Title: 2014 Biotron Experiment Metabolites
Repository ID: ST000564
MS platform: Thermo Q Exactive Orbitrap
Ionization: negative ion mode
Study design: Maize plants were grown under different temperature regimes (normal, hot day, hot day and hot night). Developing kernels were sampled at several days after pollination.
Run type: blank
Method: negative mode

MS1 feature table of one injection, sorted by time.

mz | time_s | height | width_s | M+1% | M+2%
225.113 | 620 | 3.3e4 | 5 | - | -
191.929 | 620 | 1.7e4 | 3 | - | -
113.011 | 620 | 1.6e4 | 5 | - | -
113.017 | 620 | 4.0e4 | 6 | - | -
347.244 | 620 | 2.5e4 | 4 | - | -
89.024 | 621 | 1.3e5 | 29 | - | -
93.007 | 621 | 1.1e5 | 9 | - | -
181.087 | 621 | 3.6e4 | 4 | - | -
376.902 | 621 | 1.6e4 | 3 | - | -
510.880 | 621 | 1.5e4 | 6 | - | -
159.103 | 623 | 1.3e5 | 7 | 14 | -
227.090 | 623 | 2.9e4 | 7 | - | -
93.007 | 623 | 1.0e5 | 2 | - | -
327.217 | 623 | 1.6e4 | 1 | - | -
190.991 | 623 | 1.6e4 | 2 | - | -
92.025 | 623 | 2.3e4 | 7 | - | -
193.087 | 624 | 2.6e4 | 5 | - | -
508.875 | 624 | 2.1e4 | 6 | - | -
213.113 | 624 | 3.6e4 | 5 | - | -
264.012 | 624 | 3.3e4 | 8 | - | -
151.012 | 624 | 2.2e4 | 5 | - | -
106.041 | 624 | 2.1e4 | 5 | - | -
261.074 | 624 | 1.9e4 | 3 | - | -
384.861 | 624 | 1.6e4 | 4 | - | -
91.022 | 624 | 1.5e4 | 7 | - | -
168.989 | 625 | 1.6e4 | 3 | - | -
75.008 | 625 | 7.0e4 | 16 | - | -
140.986 | 625 | 6.9e4 | 6 | - | -
90.994 | 625 | 5.3e4 | 35 | - | -
362.941 | 625 | 1.5e4 | 2 | - | -
186.929 | 626 | 5.1e4 | 426 | - | -
160.893 | 627 | 1.5e4 | 2 | - | -
118.927 | 628 | 3.4e4 | 2 | - | -
113.018 | 628 | 3.3e4 | 5 | - | -
91.027 | 628 | 2.5e4 | 5 | - | -
113.010 | 628 | 2.0e4 | 4 | - | -
190.991 | 628 | 1.7e4 | 2 | - | -
138.019 | 628 | 8.6e4 | 23 | - | -
111.031 | 628 | 1.7e4 | 9 | - | -
183.102 | 629 | 2.0e4 | 4 | - | -
